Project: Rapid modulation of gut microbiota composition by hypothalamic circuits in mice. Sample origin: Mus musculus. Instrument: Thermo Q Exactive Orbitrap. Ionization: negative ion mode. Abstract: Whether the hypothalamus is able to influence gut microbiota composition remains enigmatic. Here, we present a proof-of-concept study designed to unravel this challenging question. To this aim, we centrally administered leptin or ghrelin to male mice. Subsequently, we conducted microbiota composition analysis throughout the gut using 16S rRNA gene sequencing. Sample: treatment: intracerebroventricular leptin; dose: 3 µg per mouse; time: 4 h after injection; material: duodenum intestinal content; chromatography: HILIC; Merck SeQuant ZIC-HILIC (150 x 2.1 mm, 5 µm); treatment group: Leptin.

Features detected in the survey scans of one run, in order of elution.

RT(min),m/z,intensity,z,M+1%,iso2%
13.95,281.249,3.1e4,-,-,-
13.95,183.056,2.3e4,-,-,-
14.00,86.000,2.9e5,-,-,-
14.00,208.935,1.4e5,-,-,-
14.00,182.998,1.2e5,-,-,-
14.00,259.022,7.1e4,-,-,-
14.00,210.932,5.8e4,-,-,-
14.00,116.908,4.4e4,-,-,-
14.00,125.001,4.1e4,-,-,-
14.00,84.944,4.0e4,-,-,-
14.05,187.862,5.1e5,-,-,-
14.05,235.954,4.4e5,-,-,-
14.05,119.948,1.9e5,-,-,-
14.05,157.977,1.7e5,-,-,-
14.05,182.983,1.5e5,-,-,-
14.05,245.089,1.3e5,-,-,-
14.05,172.959,1.1e5,-,-,-
14.05,357.251,1.1e5,-,-,-
14.05,254.015,1.1e5,-,-,-
14.05,182.981,1.1e5,-,-,-
14.05,423.275,9.1e4,-,-,-
14.05,174.003,8.8e4,-,-,-
14.05,102.958,8.6e4,-,-,-
14.05,63.993,7.3e4,-,-,-
14.05,224.042,7.0e4,-,-,-
14.05,180.901,5.4e4,-,-,-
14.05,160.063,5.3e4,-,-,-
14.05,150.948,4.7e4,-,-,-
14.05,211.914,4.7e4,-,-,-
14.05,98.025,4.1e4,-,-,-
14.05,194.925,3.9e4,-,-,-
14.05,126.906,3.6e4,-,-,-
14.05,203.083,3.5e4,-,-,-
14.05,242.052,2.4e4,-,-,-
14.11,144.031,2.2e5,-,-,-
14.11,203.006,6.0e4,-,-,-
14.11,248.078,5.8e4,-,-,-
14.11,236.954,5.3e4,-,-,-
14.11,270.992,4.9e4,-,-,-
14.11,162.941,4.6e4,-,-,-
14.11,243.171,4.4e4,-,-,-
14.11,274.956,4.2e4,-,-,-
14.11,68.995,3.5e4,-,-,-
14.11,215.140,3.5e4,-,-,-
14.11,208.083,3.1e4,-,-,-
14.11,141.869,2.9e4,-,-,-
14.16,68.996,4.1e5,-,-,-
14.16,148.971,6.9e4,-,-,-
14.16,121.945,6.0e4,-,-,-
14.16,226.997,5.1e4,-,-,-
14.16,139.005,4.8e4,-,-,-
14.16,159.880,4.4e4,-,-,-
14.16,132.068,4.3e4,-,-,-
14.16,144.925,4.1e4,-,-,-
14.16,135.052,3.7e4,-,-,-
14.21,226.967,3.6e5,1,14,10
14.21,175.970,2.0e5,-,-,-
14.21,214.880,1.0e5,-,-,-
14.21,243.956,8.7e4,-,-,-
14.21,294.953,8.3e4,-,-,-
14.21,116.930,8.1e4,-,-,-
14.21,229.006,7.8e4,-,-,-
14.21,210.951,7.6e4,-,-,-
14.21,376.148,6.9e4,-,-,-
14.21,197.964,6.9e4,-,-,-
14.21,235.926,6.3e4,-,-,-
14.21,91.030,6.0e4,-,-,-
14.21,213.125,3.9e4,-,-,-
14.21,162.078,3.4e4,-,-,-
14.21,311.944,2.4e4,-,-,-
14.21,255.233,2.2e4,-,-,-
14.27,90.981,4.0e5,-,-,-
14.27,272.959,1.8e5,1,24,-
14.27,164.837,1.8e5,-,-,-
14.27,183.000,1.2e5,-,-,-
14.27,565.047,7.5e4,-,-,-
14.27,91.991,6.2e4,-,-,-
14.27,84.991,5.8e4,-,-,-
14.27,340.947,4.9e4,-,-,-
14.27,73.971,4.8e4,-,-,-
14.27,185.867,4.6e4,-,-,-
14.27,82.947,3.8e4,-,-,-
14.27,72.009,3.7e4,-,-,-
14.27,216.938,3.7e4,-,-,-
14.27,278.937,3.6e4,-,-,-
14.27,84.010,3.5e4,-,-,-
14.27,143.073,2.9e4,-,-,-
14.32,148.951,1.2e5,-,-,-
14.32,112.939,7.0e4,-,-,-
14.32,197.890,4.2e4,-,-,-
14.32,69.009,4.2e4,-,-,-
14.32,161.877,3.5e4,-,-,-
14.38,162.840,6.1e5,-,-,-
14.38,160.843,5.9e5,-,-,-
14.38,189.859,3.1e5,-,-,-
14.38,130.985,2.6e5,1,17,18
14.38,208.962,1.1e5,-,-,-
14.38,209.950,9.5e4,-,-,-
14.38,192.960,9.0e4,-,-,-
14.38,191.856,5.4e4,-,-,-
14.38,172.869,4.8e4,-,-,-
14.38,177.967,4.2e4,-,-,-
14.43,297.113,2.8e4,-,-,-
14.48,82.972,7.1e5,-,-,-
14.48,102.021,1.5e5,-,-,-
14.48,187.099,8.3e4,-,-,-
14.48,163.041,6.3e4,-,-,-
14.54,280.036,9.9e4,-,-,-
14.54,218.104,3.5e4,-,-,-
14.59,91.028,4.4e5,-,-,-
14.59,342.045,2.3e5,-,-,-
14.59,122.987,2.3e5,-,-,-
14.59,274.069,2.1e5,-,-,-
14.59,115.005,2.1e5,-,-,-
14.59,594.196,2.0e5,-,-,-
14.59,180.068,1.0e5,-,-,-
14.59,78.958,9.2e4,-,-,-
14.59,525.110,8.3e4,-,-,-
14.59,428.121,5.4e4,-,-,-
14.59,401.102,4.2e4,-,-,-
14.64,132.031,5.8e5,-,-,-
14.64,273.020,3.8e5,-,-,-
14.64,90.980,3.5e5,-,-,-
14.64,218.036,2.4e5,-,-,-
14.64,245.054,2.3e5,-,-,-
14.64,145.052,9.9e4,-,-,-
14.64,147.031,9.7e4,-,-,-
14.64,78.959,8.2e4,-,-,-
14.64,229.062,7.8e4,-,-,-
14.64,220.033,7.6e4,-,-,-
14.64,413.162,6.3e4,-,-,-
14.64,344.042,6.2e4,-,-,-
14.64,172.995,5.6e4,-,-,-
14.64,133.010,5.1e4,-,-,-
14.64,670.816,4.6e4,-,-,-
14.64,304.236,4.1e4,-,-,-
14.64,306.042,3.2e4,-,-,-
14.64,227.974,3.1e4,-,-,-
14.70,479.118,8.2e4,-,-,-
14.70,114.990,5.8e4,-,-,-
14.70,146.029,5.3e4,-,-,-
14.70,317.010,5.2e4,-,-,-
14.70,507.118,4.7e4,-,-,-
14.70,217.120,3.4e4,-,-,-
14.75,130.089,8.3e5,-,-,-
14.75,195.052,5.0e5,-,-,-
14.75,68.996,3.3e5,-,-,-
14.75,296.052,1.9e5,-,-,-
14.75,88.041,1.7e5,-,-,-
14.75,155.047,1.0e5,-,-,-
14.75,72.993,7.2e4,-,-,-
14.75,109.042,6.6e4,-,-,-
14.75,310.932,5.7e4,-,-,-
14.75,220.963,5.0e4,-,-,-
14.75,311.223,4.5e4,-,-,-
14.75,227.141,4.2e4,-,-,-
14.80,267.146,3.2e5,-,-,-
14.80,296.982,9.6e4,-,-,-
14.80,410.032,5.8e4,-,-,-
14.80,343.047,5.6e4,-,-,-
14.80,181.038,5.1e4,-,-,-
14.80,192.068,4.5e4,-,-,-
14.80,235.927,4.3e4,-,-,-
14.80,182.978,4.1e4,-,-,-
14.80,173.083,2.8e4,-,-,-
14.86,102.021,1.8e5,-,-,-
14.86,182.983,1.2e5,-,-,-
14.86,126.032,1.1e5,-,-,-
14.86,90.992,1.1e5,-,-,-
14.86,91.022,9.5e4,-,-,-
14.86,141.032,3.4e4,-,-,-
14.86,165.057,3.3e4,-,-,-
14.91,90.982,3.0e5,-,-,-
14.91,312.929,4.3e4,-,-,-
14.91,185.013,3.9e4,-,-,-
14.96,113.050,5.7e4,-,-,-
14.96,125.000,3.4e4,-,-,-
15.02,280.026,2.8e5,-,-,-
15.02,229.938,5.9e4,-,-,-
15.02,146.066,3.3e4,-,-,-
15.07,174.938,4.5e5,-,-,-
15.07,216.910,4.2e5,-,-,-
15.07,98.957,4.0e5,-,-,-
15.07,210.941,2.3e5,-,-,-
15.07,228.999,1.9e5,-,-,-
15.07,262.902,1.7e5,-,-,-
15.07,164.936,1.6e5,-,-,-
15.07,124.985,1.4e5,-,-,-
15.07,377.993,1.4e5,-,-,-
15.07,232.932,1.0e5,-,-,-
15.07,187.943,9.9e4,-,-,-
15.07,247.988,3.1e4,-,-,-
15.12,164.948,2.8e5,-,-,-
15.12,348.014,5.8e4,-,-,-
15.12,191.930,3.4e4,-,-,-
15.12,166.934,3.3e4,-,-,-
15.12,178.052,3.0e4,-,-,-
15.12,171.067,1.9e4,-,-,-
15.18,68.996,3.7e5,-,-,-
15.18,134.866,2.4e5,-,-,-
15.18,175.026,1.6e5,-,-,-
15.18,181.939,1.4e5,-,-,-
15.18,232.923,1.1e5,-,-,-
15.18,160.984,8.8e4,-,-,-
15.18,246.988,7.1e4,-,-,-
15.18,401.291,5.6e4,-,-,-
15.18,154.920,5.5e4,-,-,-
15.18,96.010,5.4e4,-,-,-
15.18,278.915,5.2e4,-,-,-
15.18,160.041,4.5e4,-,-,-
15.18,186.930,4.5e4,-,-,-
15.18,183.005,4.4e4,-,-,-
15.18,120.014,3.7e4,-,-,-
15.18,160.045,2.9e4,-,-,-
15.18,227.931,2.8e4,-,-,-
15.18,451.270,2.7e4,-,-,-
15.23,189.859,8.4e5,-,-,-
15.23,132.869,4.0e5,-,-,-
15.23,91.027,2.3e5,-,-,-
15.23,254.015,7.8e4,-,-,-
15.23,63.993,6.8e4,-,-,-
15.23,300.910,4.6e4,-,-,-
15.23,144.925,3.7e4,-,-,-
15.23,188.934,3.6e4,-,-,-
15.23,112.042,3.5e4,-,-,-
15.28,148.045,2.1e5,-,-,-
15.28,113.056,1.4e5,-,-,-
15.28,148.951,1.2e5,-,-,-
15.28,130.958,9.3e4,-,-,-
15.28,185.867,8.9e4,-,-,-
15.28,159.983,8.7e4,-,-,-
15.28,161.877,8.6e4,-,-,-
15.28,135.972,5.8e4,-,-,-
15.28,218.104,4.8e4,-,-,-
15.28,203.005,4.6e4,-,-,-
15.28,257.819,4.0e4,-,-,-
15.28,62.985,3.8e4,-,-,-
15.28,249.913,2.7e4,-,-,-
15.28,199.073,2.1e4,-,-,-
15.34,132.956,4.7e4,-,-,-
15.34,445.053,4.7e4,-,-,-
15.39,144.031,3.7e5,-,-,-
15.39,142.052,2.3e5,-,-,-
15.39,125.026,1.3e5,-,-,-
15.39,158.083,1.1e5,-,-,-
15.39,158.047,7.5e4,-,-,-
15.39,174.042,5.2e4,-,-,-
15.39,228.964,5.1e4,-,-,-
15.44,68.996,3.9e5,-,-,-
15.44,158.058,3.2e5,-,-,-
15.44,226.967,2.2e5,-,-,-
15.44,175.970,2.0e5,-,-,-
15.44,182.998,1.2e5,-,-,-
15.44,229.006,9.4e4,-,-,-
15.44,192.960,7.7e4,-,-,-
15.44,136.036,7.0e4,-,-,-
15.44,173.058,4.5e4,-,-,-
15.44,155.875,3.5e4,-,-,-
15.44,171.007,2.7e4,-,-,-
15.50,272.959,1.1e5,-,-,-
15.50,235.926,6.5e4,-,-,-
15.50,150.948,5.6e4,-,-,-
15.50,322.942,3.8e4,-,-,-
15.50,84.010,3.7e4,-,-,-
15.50,197.023,3.0e4,-,-,-
15.55,258.182,1.8e5,-,-,-
15.55,315.204,9.8e4,-,-,-
15.55,354.179,4.6e4,-,-,-
15.55,177.967,4.2e4,-,-,-
15.55,215.140,3.0e4,-,-,-
15.60,286.188,9.1e4,-,-,-
15.60,243.956,7.9e4,-,-,-
15.60,116.073,3.9e4,-,-,-
15.60,127.053,3.5e4,-,-,-
15.60,227.967,3.4e4,-,-,-
15.60,180.054,2.4e4,-,-,-
15.66,166.834,5.6e4,-,-,-
15.66,210.951,4.5e4,-,-,-
15.66,129.033,3.7e4,-,-,-
15.66,183.056,2.8e4,-,-,-
15.71,90.993,1.1e5,-,-,-
15.71,170.872,7.4e4,-,-,-
15.71,208.055,2.7e4,-,-,-
15.76,164.837,3.8e5,-,-,-
15.76,158.848,1.2e5,-,-,-
15.76,209.950,1.1e5,-,-,-
15.76,197.891,7.2e4,-,-,-
15.76,381.190,4.8e4,-,-,-
15.76,180.901,4.7e4,-,-,-
15.76,172.869,4.7e4,-,-,-
15.76,141.869,3.9e4,-,-,-
15.76,325.239,3.1e4,-,-,-
15.82,214.881,3.9e5,-,-,-
15.82,253.131,1.7e5,-,-,-
15.82,191.856,1.4e5,-,-,-
15.82,248.961,6.6e4,-,-,-
15.82,181.038,4.7e4,-,-,-
15.82,134.001,4.7e4,-,-,-
15.82,212.885,4.2e4,-,-,-
15.82,306.076,3.5e4,-,-,-
15.82,159.973,3.4e4,-,-,-
15.87,90.982,3.9e5,-,-,-
15.87,157.977,1.6e5,-,-,-
15.87,136.864,1.2e5,-,-,-
15.87,159.880,1.2e5,-,-,-
15.87,66.010,1.0e5,-,-,-
15.87,164.958,7.0e4,-,-,-
15.87,462.240,6.5e4,-,-,-
15.87,294.953,6.1e4,-,-,-
15.87,241.899,6.0e4,-,-,-
15.87,207.919,5.2e4,-,-,-
15.87,345.215,4.9e4,-,-,-
15.87,240.911,4.5e4,-,-,-
15.87,147.964,4.5e4,-,-,-
15.87,213.911,2.9e4,-,-,-
15.92,91.027,3.9e5,-,-,-
15.92,216.877,1.3e5,-,-,-
15.92,90.994,1.2e5,-,-,-
15.97,229.005,8.8e4,-,-,-
15.97,197.023,4.0e4,-,-,-
16.03,68.996,3.9e5,-,-,-
16.03,258.182,2.8e5,-,-,-
16.03,135.052,5.2e4,-,-,-
16.03,327.095,3.5e4,-,-,-
16.03,146.066,3.4e4,-,-,-
16.03,271.228,3.3e4,-,-,-
16.08,90.981,4.2e5,-,-,-
16.08,257.071,2.5e5,-,-,-
16.08,220.963,5.2e4,-,-,-
16.08,143.036,3.7e4,-,-,-
16.08,243.062,3.7e4,-,-,-
16.08,141.021,2.7e4,-,-,-
16.13,222.050,4.7e5,-,-,-
16.13,134.019,1.1e5,-,-,-
16.13,290.037,8.1e4,-,-,-
16.13,171.079,7.7e4,-,-,-
16.13,252.039,4.0e4,-,-,-
16.13,173.083,3.7e4,-,-,-
16.19,309.132,4.6e5,-,-,-
16.19,226.070,4.1e5,-,-,-
16.19,239.040,3.6e5,-,-,-
16.19,91.028,3.5e5,-,-,-
16.19,318.143,2.3e5,-,-,-
16.19,331.114,2.3e5,-,-,-
16.19,190.040,1.5e5,-,-,-
16.19,155.060,1.4e5,-,-,-
16.19,212.022,1.2e5,-,-,-
16.19,162.071,1.0e5,-,-,-
16.19,231.061,9.4e4,-,-,-
16.19,337.128,4.7e4,-,-,-
16.19,98.025,4.3e4,-,-,-
16.19,214.019,4.1e4,-,-,-
16.19,162.078,4.0e4,-,-,-
16.24,248.051,8.3e4,-,-,-
16.24,253.987,6.9e4,-,-,-
16.24,274.011,6.6e4,-,-,-
16.24,82.947,5.3e4,-,-,-
16.24,84.991,5.2e4,-,-,-
16.24,158.047,3.1e4,-,-,-
16.29,450.286,3.4e4,-,-,-
16.35,160.843,4.5e5,-,-,-
16.35,68.996,3.9e5,-,-,-
16.35,162.840,3.9e5,-,-,-
16.35,134.866,1.8e5,-,-,-
16.35,236.954,3.6e4,-,-,-
16.40,84.944,4.2e4,-,-,-
16.45,345.214,4.9e4,-,-,-
16.51,219.110,5.0e5,-,-,-
16.51,183.113,4.8e5,-,-,-
16.51,241.092,4.4e5,-,-,-
16.51,131.084,3.1e5,-,-,-
16.51,533.104,2.6e5,-,-,-
16.51,236.100,2.4e5,-,-,-
16.51,273.020,2.3e5,-,-,-
16.51,309.079,8.9e4,-,-,-
16.51,185.013,6.4e4,-,-,-
16.51,319.035,5.9e4,-,-,-
16.51,162.057,5.0e4,-,-,-
16.51,325.239,3.3e4,-,-,-
16.51,82.947,3.1e4,-,-,-
16.56,258.082,1.4e5,-,-,-
16.56,262.990,5.3e4,-,-,-
16.56,115.016,4.3e4,-,-,-
16.56,236.005,4.1e4,-,-,-
16.61,141.032,4.3e4,-,-,-
16.61,132.068,3.6e4,-,-,-
16.61,61.990,2.8e4,-,-,-
16.61,134.001,2.7e4,-,-,-
16.67,168.079,7.2e4,-,-,-
16.67,177.041,4.3e4,-,-,-
16.72,164.837,3.3e5,-,-,-
16.72,191.856,1.6e5,-,-,-
16.72,255.110,1.5e5,-,-,-
16.72,68.994,3.9e4,-,-,-
16.72,304.236,3.7e4,-,-,-
16.72,326.903,3.4e4,-,-,-
16.78,214.881,3.8e5,-,-,-
16.78,248.922,1.4e5,-,-,-
16.78,216.877,1.3e5,-,-,-
16.78,182.998,1.2e5,-,-,-
